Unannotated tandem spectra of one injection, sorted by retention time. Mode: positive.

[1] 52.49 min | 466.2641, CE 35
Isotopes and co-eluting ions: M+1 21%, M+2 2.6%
strong (>30%): 287.1054 294.8835
medium (5-30%): 317.1709 251.0009 269.1337 449.1059 173.0374 233.0930 257.1072 422.1063

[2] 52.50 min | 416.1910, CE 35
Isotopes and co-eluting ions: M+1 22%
strong (>30%): 397.7685 354.8086 133.1363 328.0265 398.7310 388.0284 357.2393 407.1223
medium (5-30%): 372.3565 255.1779

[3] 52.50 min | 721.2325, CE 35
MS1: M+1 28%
strong (>30%): 271.0412 301.0841 272.0849 435.0352 273.1195
medium (5-30%): 433.9789 433.0887 549.1100 561.2496 636.9783

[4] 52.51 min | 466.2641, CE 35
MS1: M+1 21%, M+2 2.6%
strong (>30%): 288.1702 449.3506 287.1566 296.1536 423.2786 173.0504
medium (5-30%): 234.0875 318.3880 200.9479 155.9868

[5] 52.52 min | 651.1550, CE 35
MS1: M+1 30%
strong (>30%): 271.0692 519.0289
medium (5-30%): 565.0191
weak (<5%): 433.1660 475.1014

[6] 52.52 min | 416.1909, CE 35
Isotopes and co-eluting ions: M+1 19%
strong (>30%): 398.2159 369.9588 399.3504 402.0733 375.2423 133.0924 166.8695 270.1943 373.1382 407.3336

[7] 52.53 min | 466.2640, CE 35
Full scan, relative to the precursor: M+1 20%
strong (>30%): 449.2556 288.1226 423.2884 287.1397
medium (5-30%): 317.9936 270.1157 381.0968 305.2408 296.1517 259.0781

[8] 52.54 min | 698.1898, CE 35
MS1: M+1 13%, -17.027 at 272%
strong (>30%): 316.1706 317.1337 315.1559 566.2278 565.1351 318.2033
medium (5-30%): 564.1097 612.1844 611.1104 300.2165

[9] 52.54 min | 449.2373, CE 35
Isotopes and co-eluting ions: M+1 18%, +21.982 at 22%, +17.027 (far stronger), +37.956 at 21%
strong (>30%): 431.2927 287.1282
medium (5-30%): 393.1143 255.1450 395.2473 421.3334 257.1394 351.3297 401.1459 432.2849

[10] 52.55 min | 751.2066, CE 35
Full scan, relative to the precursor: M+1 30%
strong (>30%): 519.0341 271.0481
medium (5-30%): 503.1638
weak (<5%): 433.1113 313.2140

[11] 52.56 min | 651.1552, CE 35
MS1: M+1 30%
strong (>30%): 271.0354 519.0750
medium (5-30%): 564.9919
weak (<5%): 433.1407 475.1249

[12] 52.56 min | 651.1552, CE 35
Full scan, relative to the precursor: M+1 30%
strong (>30%): 271.0497 272.0897 520.1047 519.2798
medium (5-30%): 566.0701 434.1281
weak (<5%): 476.2338 433.0126 403.2668 565.1575

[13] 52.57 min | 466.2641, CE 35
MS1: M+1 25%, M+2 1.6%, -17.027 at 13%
strong (>30%): 288.0753 449.2093 287.3156 333.1904 318.1558 423.1326
medium (5-30%): 409.4019 296.3128 295.1496 155.1772

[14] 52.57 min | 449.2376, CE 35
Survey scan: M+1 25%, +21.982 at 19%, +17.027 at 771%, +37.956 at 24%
strong (>30%): 431.3122 287.1860
medium (5-30%): 421.2980 299.1459 432.2373 413.3742 417.1479 325.1353 390.0108 233.2466

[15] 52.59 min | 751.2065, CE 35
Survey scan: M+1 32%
strong (>30%): 519.0794 271.0298
medium (5-30%): 503.1423
weak (<5%): 313.1421 433.0086

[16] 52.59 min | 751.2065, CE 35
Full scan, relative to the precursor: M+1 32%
strong (>30%): 520.1028 271.0392 519.2331 272.1837
medium (5-30%): 504.2505 503.2642 434.1925
weak (<5%): 432.9047 476.0845 314.1938

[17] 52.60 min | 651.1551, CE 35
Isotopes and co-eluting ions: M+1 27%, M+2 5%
strong (>30%): 271.0834 272.0625 520.2416 519.0757
medium (5-30%): 566.1434 434.0867
weak (<5%): 433.1684 565.1401 476.2245 475.2722

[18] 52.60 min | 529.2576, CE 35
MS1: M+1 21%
strong (>30%): 511.2012 471.2438
medium (5-30%): 261.1089 455.3211 485.1724 497.2310
weak (<5%): 493.3231 382.3644 465.8658 389.9953

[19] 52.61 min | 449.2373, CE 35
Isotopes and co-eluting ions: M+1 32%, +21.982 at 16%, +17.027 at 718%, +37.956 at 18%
strong (>30%): 431.3163
medium (5-30%): 287.0417 432.1658 269.0087
weak (<5%): 417.0787 440.4695 349.2722 255.1514 327.3660 257.2904

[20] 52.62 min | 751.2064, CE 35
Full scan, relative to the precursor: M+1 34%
strong (>30%): 519.0443 271.0273
medium (5-30%): 503.2557
weak (<5%): 433.0743 313.1474

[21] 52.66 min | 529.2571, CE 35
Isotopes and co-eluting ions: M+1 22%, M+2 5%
strong (>30%): 511.2154 471.2513
medium (5-30%): 261.2560
weak (<5%): 493.1978 400.3271 251.1581 382.2507 249.0838 485.4248 454.9678

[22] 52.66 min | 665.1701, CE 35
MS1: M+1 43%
strong (>30%): 271.0272 533.0917
weak (<5%): 433.1406 565.0145

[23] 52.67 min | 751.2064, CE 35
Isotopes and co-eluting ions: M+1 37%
strong (>30%): 520.1513 271.0598 519.1234 272.0918
medium (5-30%): 504.2047 503.2172 590.4779 233.1326
weak (<5%): 434.1309 433.0580

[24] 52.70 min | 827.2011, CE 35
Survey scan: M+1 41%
strong (>30%): 519.0831 271.1143
medium (5-30%): 433.1519
weak (<5%): 579.0222 291.1562 651.1004 475.1962 557.1638

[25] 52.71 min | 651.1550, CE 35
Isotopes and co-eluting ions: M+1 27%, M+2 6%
strong (>30%): 271.0321 272.1533 520.0840
medium (5-30%): 519.0901 566.0733
weak (<5%): 434.1172 476.1891 433.1695 565.0804 475.1158

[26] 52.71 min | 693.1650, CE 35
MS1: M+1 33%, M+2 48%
strong (>30%): 271.0297
medium (5-30%): 519.1013 445.0673
weak (<5%): 675.2287 607.0771

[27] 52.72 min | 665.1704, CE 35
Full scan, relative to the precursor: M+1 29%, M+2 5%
strong (>30%): 271.0614 533.0836
weak (<5%): 515.2192

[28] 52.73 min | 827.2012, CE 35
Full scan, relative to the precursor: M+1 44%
strong (>30%): 519.1851 271.0311
medium (5-30%): 433.0318
weak (<5%): 291.1294 579.1703 651.0583 741.0279 475.0895 703.1201 309.0096

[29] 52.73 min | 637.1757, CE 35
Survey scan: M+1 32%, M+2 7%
strong (>30%): 301.0674 505.0705
medium (5-30%): 286.1687 411.0349
weak (<5%): 367.0523

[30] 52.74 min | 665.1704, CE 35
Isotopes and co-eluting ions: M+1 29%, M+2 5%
strong (>30%): 271.0961 533.1546 272.0786
medium (5-30%): 534.0950
weak (<5%): 565.1094 433.1257

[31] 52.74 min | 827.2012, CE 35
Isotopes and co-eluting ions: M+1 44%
strong (>30%): 520.1827 519.1245 271.0249 272.1061
medium (5-30%): 580.1216 434.0561 291.1100 433.0304
weak (<5%): 652.1451 579.2448

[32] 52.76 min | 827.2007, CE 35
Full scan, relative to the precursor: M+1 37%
strong (>30%): 519.1322 271.0588
medium (5-30%): 433.1201 579.1189
weak (<5%): 291.1309 651.1177 475.1954 741.0037 557.0522 561.2198

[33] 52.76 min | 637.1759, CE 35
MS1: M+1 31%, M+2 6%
strong (>30%): 301.1169 505.1737
medium (5-30%): 286.0515
weak (<5%): 411.0682

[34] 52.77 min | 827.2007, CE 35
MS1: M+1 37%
strong (>30%): 520.0714 271.0412 519.0676 272.1537
medium (5-30%): 433.1576 580.0638 652.2657
weak (<5%): 434.1783 809.9963 291.1214

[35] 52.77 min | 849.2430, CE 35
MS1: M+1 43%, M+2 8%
strong (>30%): 519.1124 831.0381 271.0732
medium (5-30%): 787.2214 583.1390 565.1589 433.0476 813.1739
weak (<5%): 547.1995

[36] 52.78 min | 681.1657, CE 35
strong (>30%): 301.0900 549.1591
medium (5-30%): 286.0872 595.0947 424.9781 463.1879
weak (<5%): 469.0662 385.2324 505.2123 429.2254

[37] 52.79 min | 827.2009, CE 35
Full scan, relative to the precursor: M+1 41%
strong (>30%): 520.0967 519.0748 271.0651 272.0693
medium (5-30%): 580.2715 291.1454 434.0599 652.2605
weak (<5%): 433.0090 742.0256

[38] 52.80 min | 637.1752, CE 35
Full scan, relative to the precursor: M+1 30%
strong (>30%): 301.1331 505.1249
medium (5-30%): 286.1577
weak (<5%): 410.9923

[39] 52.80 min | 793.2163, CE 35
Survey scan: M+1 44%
strong (>30%): 519.0778 271.0530
medium (5-30%): 433.1339 545.2520
weak (<5%): 775.1846 707.0966 475.2427

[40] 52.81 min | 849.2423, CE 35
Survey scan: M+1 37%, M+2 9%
strong (>30%): 519.1179 831.1285 271.0661
medium (5-30%): 787.0595 565.2087 583.1546 433.0643 813.1948
weak (<5%): 601.1183 367.2199

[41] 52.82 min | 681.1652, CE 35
strong (>30%): 301.1092 549.1080
medium (5-30%): 286.2065 425.1066 595.1137
weak (<5%): 463.0832 385.1039 322.9745 366.9965 469.0688

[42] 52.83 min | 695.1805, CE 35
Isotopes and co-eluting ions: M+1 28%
strong (>30%): 315.1075 563.0464
medium (5-30%): 299.0837 609.0314
weak (<5%): 447.1923 477.1219 519.1036

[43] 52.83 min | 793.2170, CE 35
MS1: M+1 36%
strong (>30%): 519.1278 271.0153
medium (5-30%): 433.0569 545.2031
weak (<5%): 475.0579 775.1935 707.1714

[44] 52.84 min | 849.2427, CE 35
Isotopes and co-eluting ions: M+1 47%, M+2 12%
strong (>30%): 519.1628 831.1719 271.0654
medium (5-30%): 787.1064 565.1949 583.1329 433.1386 813.0610
weak (<5%): 795.2255 475.2236

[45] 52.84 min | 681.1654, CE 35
strong (>30%): 301.0943 549.0842
medium (5-30%): 286.1886 595.1009 425.0594
weak (<5%): 366.9476 463.2150 323.1506 385.1476 504.9855

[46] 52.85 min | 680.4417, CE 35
strong (>30%): 424.9961 385.0850 323.1340 366.9370 341.2692 381.1613 469.1185 279.1058 429.1015 662.2797

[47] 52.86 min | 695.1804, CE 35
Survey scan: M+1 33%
strong (>30%): 315.0738 563.0319
medium (5-30%): 299.0709
weak (<5%): 609.1641 447.1560 477.0993

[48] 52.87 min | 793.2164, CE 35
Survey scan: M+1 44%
strong (>30%): 519.1392 271.0648
medium (5-30%): 433.1140 545.1449
weak (<5%): 707.2105 475.1723 501.1597 775.1251

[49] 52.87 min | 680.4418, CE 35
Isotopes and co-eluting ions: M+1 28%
strong (>30%): 424.9462 367.0638 322.9998 385.2032 381.1099 341.2469 278.8775
medium (5-30%): 533.3084 469.0323 662.2746

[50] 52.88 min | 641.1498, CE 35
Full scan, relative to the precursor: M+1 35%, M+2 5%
strong (>30%): 303.1388 339.1302 345.0339 623.2675
medium (5-30%): 411.2548 447.0909 479.2242 559.7900 622.3745 520.9338

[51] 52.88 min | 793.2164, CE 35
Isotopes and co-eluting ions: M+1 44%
strong (>30%): 520.1124 271.0890 519.1071 272.0718
medium (5-30%): 776.1807 433.0191 434.2043
weak (<5%): 546.1740 708.2919 476.1493

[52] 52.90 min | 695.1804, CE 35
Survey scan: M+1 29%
strong (>30%): 315.1230 563.0696
medium (5-30%): 299.0700
weak (<5%): 447.2321 609.1478

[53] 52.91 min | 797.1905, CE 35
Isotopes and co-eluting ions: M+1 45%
strong (>30%): 519.0476 271.0798
medium (5-30%): 433.0811
weak (<5%): 549.2843 651.1645 261.1439 710.8990 475.1677

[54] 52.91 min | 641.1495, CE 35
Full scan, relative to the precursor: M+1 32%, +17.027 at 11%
strong (>30%): 303.1049 338.9937 345.1387 622.6207 623.2965
medium (5-30%): 411.0258 605.0983 447.0142 429.2310 381.1031

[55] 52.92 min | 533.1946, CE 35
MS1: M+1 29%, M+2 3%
strong (>30%): 271.0652 515.1138 487.3853
medium (5-30%): 371.2587 490.4630 523.6765 459.4167 261.2963 375.1212 496.4474

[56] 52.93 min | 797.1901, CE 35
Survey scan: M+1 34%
strong (>30%): 519.0804 271.0452
medium (5-30%): 433.0203
weak (<5%): 549.0630 651.1307 261.0853 475.1248 710.8908

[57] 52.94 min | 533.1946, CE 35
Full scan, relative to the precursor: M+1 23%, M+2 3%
strong (>30%): 515.0173 271.0267
medium (5-30%): 403.2706 443.8625 415.7114 261.0991 489.2978 520.5051 429.2178 494.0237

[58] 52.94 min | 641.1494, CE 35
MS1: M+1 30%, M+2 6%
strong (>30%): 303.0206 339.0289 345.0488 623.1536
medium (5-30%): 411.2651 605.2198 622.4731 587.1395 521.0438 447.0739

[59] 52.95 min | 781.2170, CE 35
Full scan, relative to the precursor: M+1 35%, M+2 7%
strong (>30%): 549.0931 301.1013
medium (5-30%): 463.0987 286.0940
weak (<5%): 505.0844 258.1211 533.2574 695.1006

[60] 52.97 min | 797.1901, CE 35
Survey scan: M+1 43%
strong (>30%): 519.0580 271.0680
medium (5-30%): 433.0776
weak (<5%): 651.1264 549.2029 710.9693 261.1610 475.2037

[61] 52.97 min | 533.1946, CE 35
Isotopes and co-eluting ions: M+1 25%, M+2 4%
strong (>30%): 270.9756 515.2888 403.0956 261.1758 519.1290
medium (5-30%): 514.6639 503.2081 285.1540 229.1969 287.3104

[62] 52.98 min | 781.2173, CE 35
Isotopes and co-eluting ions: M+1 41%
strong (>30%): 549.0650 301.0695
medium (5-30%): 286.0427 463.0201
weak (<5%): 694.9885 257.9576 533.2344 505.1279 343.1729

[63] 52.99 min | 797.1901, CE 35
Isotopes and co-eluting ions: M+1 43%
strong (>30%): 520.0616 519.1118 271.0286 272.1550
medium (5-30%): 550.1284 652.1848 433.0428 434.0919
weak (<5%): 261.1629 712.0784

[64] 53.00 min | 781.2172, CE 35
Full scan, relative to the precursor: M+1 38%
strong (>30%): 549.0844 301.0637
medium (5-30%): 463.1053 286.1273
weak (<5%): 533.1926 505.0419 258.0788 695.1791 763.0967

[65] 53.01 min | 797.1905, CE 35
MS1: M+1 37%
strong (>30%): 520.1180 519.1108 271.0890 272.0697
medium (5-30%): 651.9684 550.2145 434.1450 433.0693
weak (<5%): 780.0113 476.2166

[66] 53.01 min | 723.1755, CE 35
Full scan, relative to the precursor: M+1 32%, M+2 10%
strong (>30%): 301.0977
medium (5-30%): 549.0591 286.0333 637.0409
weak (<5%): 258.0743 679.2084 271.1281 705.1198

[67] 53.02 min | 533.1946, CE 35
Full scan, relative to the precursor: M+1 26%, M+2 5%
strong (>30%): 517.1658 516.3383
medium (5-30%): 272.1788 490.0261 490.9927 404.0062 524.7819 496.3943 271.1746 525.8461

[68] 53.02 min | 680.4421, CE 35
strong (>30%): 533.2801 411.0765 367.1615 323.0047 341.1346
medium (5-30%): 309.1053 380.9565 337.0260 353.0887 662.1812

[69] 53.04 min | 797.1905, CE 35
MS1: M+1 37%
strong (>30%): 520.1151 519.1384 271.0791 272.1976
medium (5-30%): 550.2586 433.1469 434.1956
weak (<5%): 652.1972 261.1732 549.1495

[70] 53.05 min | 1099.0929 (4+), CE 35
strong (>30%): 1132.9069 1277.8844 1364.6400 1407.3975 1167.8666 1326.9108 1235.2686 1053.0093 1185.6270 1191.5476

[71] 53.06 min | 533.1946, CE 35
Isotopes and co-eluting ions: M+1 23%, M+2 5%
strong (>30%): 517.3162 516.6224
medium (5-30%): 404.0811 515.5947 524.8141 271.1115 507.2590 510.2169 261.0834 473.1227

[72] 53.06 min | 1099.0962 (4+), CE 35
strong (>30%): 1364.7887 1278.0013 1132.9457 1407.4840 1167.9875 1235.4497 1327.3641 1185.7318 1191.6930 1053.0425

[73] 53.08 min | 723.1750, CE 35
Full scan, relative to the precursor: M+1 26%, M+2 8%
strong (>30%): 301.0641
medium (5-30%): 549.1723 286.0338 637.1646 258.0086
weak (<5%): 505.0944 705.0134

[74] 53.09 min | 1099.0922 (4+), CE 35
strong (>30%): 1278.0504 1364.7072 1132.9441 1167.9585 1407.5054 1235.3290 1327.1241 1053.1744 1185.6494 1138.9497

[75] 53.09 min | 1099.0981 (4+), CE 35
strong (>30%): 1277.9557 1364.6090 1407.3591 1132.8278 1167.8806 1235.2090 1326.9948 1185.5067 1053.1670
medium (5-30%): 1191.5925

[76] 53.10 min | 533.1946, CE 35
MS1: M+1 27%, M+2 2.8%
strong (>30%): 517.2219 516.2111
medium (5-30%): 443.2885 271.1315 403.3059 525.0920 234.7732 506.0804 488.2599 498.1713

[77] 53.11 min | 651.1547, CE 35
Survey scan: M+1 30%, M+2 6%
strong (>30%): 271.0605 519.0941
medium (5-30%): 565.1037 433.0195
weak (<5%): 475.0475 403.0822

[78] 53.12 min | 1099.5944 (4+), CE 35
strong (>30%): 1132.8230 1277.8739 1364.6080 1407.3286 1167.8618 1185.4912 1327.1492 1053.2078 1235.1914 1138.8716

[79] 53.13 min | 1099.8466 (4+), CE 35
strong (>30%): 1364.7645 1235.2922 1132.7168 1168.0439 1327.0637 1053.2295 1185.6501 1277.7970 1278.4099 1407.7206

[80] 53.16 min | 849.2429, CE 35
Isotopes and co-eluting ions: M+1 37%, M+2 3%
strong (>30%): 520.0969 832.0947 519.1465 271.0793 272.1414 788.1749
medium (5-30%): 433.0500 434.1010 583.9559 814.0845

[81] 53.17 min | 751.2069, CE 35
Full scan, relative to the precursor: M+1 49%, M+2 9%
strong (>30%): 301.1460 519.0903 271.0795 705.0810 463.0643
medium (5-30%): 704.4490 503.2530 589.1683 286.1077 733.0018

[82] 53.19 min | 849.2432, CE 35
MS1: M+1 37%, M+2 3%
strong (>30%): 520.1066 832.0500 519.0571 271.0117 272.0103
medium (5-30%): 788.1345 584.1014 814.1995 433.2365
weak (<5%): 583.2531

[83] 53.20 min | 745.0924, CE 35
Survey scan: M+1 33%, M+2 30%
strong (>30%): 703.9293
medium (5-30%): 721.4196 674.0132
weak (<5%): 722.2921 727.2101

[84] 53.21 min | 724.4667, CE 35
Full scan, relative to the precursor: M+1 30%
strong (>30%): 301.0762 302.0731
medium (5-30%): 550.2234 469.0511 637.9301 429.1246 549.3741 441.2723 322.9515 425.0541

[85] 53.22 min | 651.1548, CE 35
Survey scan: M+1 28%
strong (>30%): 271.0582 272.0652 520.1534 519.1275
medium (5-30%): 565.9943 434.0906
weak (<5%): 565.0275 433.0853 476.1864 475.0922

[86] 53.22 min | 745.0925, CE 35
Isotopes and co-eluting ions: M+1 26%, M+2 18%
strong (>30%): 704.0463
medium (5-30%): 721.5378 703.3446
weak (<5%): 571.9301 673.9975 720.8121 722.2731

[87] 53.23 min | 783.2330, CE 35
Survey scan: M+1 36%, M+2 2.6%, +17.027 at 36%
strong (>30%): 301.1202 551.2020 651.1292 550.1481 302.1045 518.9988 535.2236 574.8843 765.3469 746.9083

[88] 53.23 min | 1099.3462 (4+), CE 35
strong (>30%): 1132.7336 1277.7625 1364.5531 1407.1180 1167.7649 1326.7761 1185.4523 1052.9341 1235.1882 980.4559

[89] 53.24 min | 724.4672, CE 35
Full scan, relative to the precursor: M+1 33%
strong (>30%): 301.1108 302.1583
medium (5-30%): 424.9219 441.0087 469.1197 550.1489 385.1899 322.9435 706.1054 286.0959

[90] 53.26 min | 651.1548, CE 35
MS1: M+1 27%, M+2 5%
strong (>30%): 271.0523 272.0974 520.1104 519.1077
medium (5-30%): 566.1938 434.1249
weak (<5%): 476.2344 565.2547 475.1513 432.9845

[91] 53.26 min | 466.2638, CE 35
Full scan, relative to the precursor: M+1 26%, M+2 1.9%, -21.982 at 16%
strong (>30%): 448.3082 287.0796 294.9511 269.0866 258.7823 233.0496 422.1462 155.1689
medium (5-30%): 430.7657 392.8293

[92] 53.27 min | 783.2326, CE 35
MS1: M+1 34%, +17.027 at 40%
strong (>30%): 651.0976 765.1683 301.1994 551.1070 535.1948 550.4036 519.3149 303.1782 747.0750 344.9906

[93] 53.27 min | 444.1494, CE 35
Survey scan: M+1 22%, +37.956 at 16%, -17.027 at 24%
strong (>30%): 427.0163
medium (5-30%): 391.0833 245.1637 287.1995 203.0473 381.0332 189.0615 230.9328 221.0678 269.2256

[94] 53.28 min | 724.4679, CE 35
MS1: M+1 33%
strong (>30%): 301.1237 302.0825 425.1353
medium (5-30%): 366.9514 441.0906 468.9990 385.1856 550.1341 429.1624 323.0151

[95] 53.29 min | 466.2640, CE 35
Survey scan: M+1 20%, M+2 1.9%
strong (>30%): 295.0457 287.0585 269.0740 233.1955
medium (5-30%): 258.1638 258.9741 447.7875 251.0653 256.8354 449.4520

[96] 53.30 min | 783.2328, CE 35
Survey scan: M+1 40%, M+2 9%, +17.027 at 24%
strong (>30%): 651.0731 747.0919 551.1624 550.3204 535.0974 302.1934 301.1533 764.4586 518.9692 765.3025

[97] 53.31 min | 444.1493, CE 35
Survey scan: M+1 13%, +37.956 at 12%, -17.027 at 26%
strong (>30%): 427.0358 390.9674
medium (5-30%): 287.1665 203.0433 245.0905 221.0331 189.1105 425.9596 409.0167 191.0121

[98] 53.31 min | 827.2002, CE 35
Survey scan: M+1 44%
strong (>30%): 271.1368 519.1000 549.1224 301.1619
medium (5-30%): 579.2030 809.0825 291.1091 313.1627
weak (<5%): 681.2563 433.1763

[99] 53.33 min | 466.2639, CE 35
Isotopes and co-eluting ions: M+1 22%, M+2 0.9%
strong (>30%): 269.0736 287.2538 294.9545 258.9626 251.1262
medium (5-30%): 221.0226 173.0537 449.2663 438.1661 256.9789

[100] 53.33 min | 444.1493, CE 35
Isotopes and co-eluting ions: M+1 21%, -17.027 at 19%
strong (>30%): 427.0327 391.0386 189.0131
medium (5-30%): 287.1757 245.1124 203.0555 221.1044 373.0671 408.9973 305.0809

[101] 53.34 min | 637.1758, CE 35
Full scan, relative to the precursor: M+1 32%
strong (>30%): 301.1290 505.1160
medium (5-30%): 286.1520
weak (<5%): 619.3554 433.1270

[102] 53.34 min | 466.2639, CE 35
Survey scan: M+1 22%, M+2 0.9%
strong (>30%): 423.1733 449.2692 288.0751 295.0202 270.1244 295.9349 458.3653 287.1428 409.4065
medium (5-30%): 252.0560

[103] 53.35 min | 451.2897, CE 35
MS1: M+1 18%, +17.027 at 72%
strong (>30%): 407.1457 433.2012
medium (5-30%): 327.2454 408.2702 317.0127 415.2129 391.1201 435.8156 203.1245 422.7926

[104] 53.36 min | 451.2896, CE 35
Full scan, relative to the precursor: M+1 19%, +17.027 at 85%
strong (>30%): 407.2822 432.9384 442.3524 434.2603
medium (5-30%): 391.2775 428.8145 393.0722 415.3900 389.3800 279.1292

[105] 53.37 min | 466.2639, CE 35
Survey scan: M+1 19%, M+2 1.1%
strong (>30%): 449.2795 423.1913 288.0811 294.9634 405.4998 287.0640 295.9337
medium (5-30%): 403.1523 445.3880 409.3159

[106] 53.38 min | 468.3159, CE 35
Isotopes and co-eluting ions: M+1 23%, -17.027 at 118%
strong (>30%): 450.2809
medium (5-30%): 451.4337 303.1687 440.1799 271.2495 453.8081 297.0843 435.2681 459.5179 441.1867

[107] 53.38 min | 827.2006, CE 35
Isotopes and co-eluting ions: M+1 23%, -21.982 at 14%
strong (>30%): 519.0926 271.0149 549.0245
medium (5-30%): 579.0834 301.1586 809.1054 291.1562
weak (<5%): 741.1174 783.2941 309.0097

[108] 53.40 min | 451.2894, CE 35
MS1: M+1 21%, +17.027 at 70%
strong (>30%): 433.0875 407.2899 405.3381 434.1759
medium (5-30%): 420.8337 415.1130 299.0954 249.2587 203.0052 258.2080

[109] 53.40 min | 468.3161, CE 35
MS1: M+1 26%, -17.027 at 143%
strong (>30%): 450.2455 303.1562
medium (5-30%): 296.8315 424.1735 453.4220 402.2740 350.7419 451.5439 435.1586 440.3604

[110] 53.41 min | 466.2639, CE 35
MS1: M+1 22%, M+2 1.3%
strong (>30%): 449.2825
medium (5-30%): 287.3601 407.1878 423.2582 288.0486 295.8698 318.3089 215.8005 409.2654 378.8482

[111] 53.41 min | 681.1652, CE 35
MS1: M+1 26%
strong (>30%): 301.0515 549.2316
medium (5-30%): 286.1697 595.0980
weak (<5%): 463.0789 548.6016 505.0793 258.0246

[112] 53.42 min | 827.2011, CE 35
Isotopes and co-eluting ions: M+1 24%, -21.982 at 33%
strong (>30%): 519.1158 271.1349
medium (5-30%): 549.0933 579.0032 301.1605 809.3166 291.0616
weak (<5%): 462.9726 403.1871 561.1421

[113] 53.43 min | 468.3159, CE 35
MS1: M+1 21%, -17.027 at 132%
strong (>30%): 450.2155 303.2855
medium (5-30%): 410.8175 454.3925 436.1766 296.7466 435.3783 432.0946 290.8287 269.2212

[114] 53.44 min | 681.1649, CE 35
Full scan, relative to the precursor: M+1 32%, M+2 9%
strong (>30%): 301.1005 549.0805
medium (5-30%): 286.0139 595.1165
weak (<5%): 463.0281 505.1990 258.1405 433.1094

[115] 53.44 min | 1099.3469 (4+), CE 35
strong (>30%): 1277.7517 1407.2516 1364.5995 1167.6959 1132.6492 1326.9550 1138.8264 1052.9985 1235.0281 1191.4437

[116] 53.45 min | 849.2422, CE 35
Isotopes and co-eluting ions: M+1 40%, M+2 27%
strong (>30%): 519.1326 271.1342 831.1866
medium (5-30%): 601.1710 787.1326 433.1955 583.2080
weak (<5%): 813.1691 547.2559

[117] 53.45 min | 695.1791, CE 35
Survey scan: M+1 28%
strong (>30%): 315.1006 563.1584 301.0883
medium (5-30%): 608.9558 299.0650 562.4261 286.1464 676.1795 677.1833
weak (<5%): 519.1166

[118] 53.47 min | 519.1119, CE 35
strong (>30%): 271.0547
medium (5-30%): 433.0634 501.1381
weak (<5%): 475.1389

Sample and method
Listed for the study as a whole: Petroselinum crispum, blank sample
Acquired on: LTQ-FT (Thermo Fisher Scientific)
Sample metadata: cultivar: Paramount; organism: Petroselinum crispum; treatment: greenhouse grown
Study: LC-MS analysis of parsley
Repository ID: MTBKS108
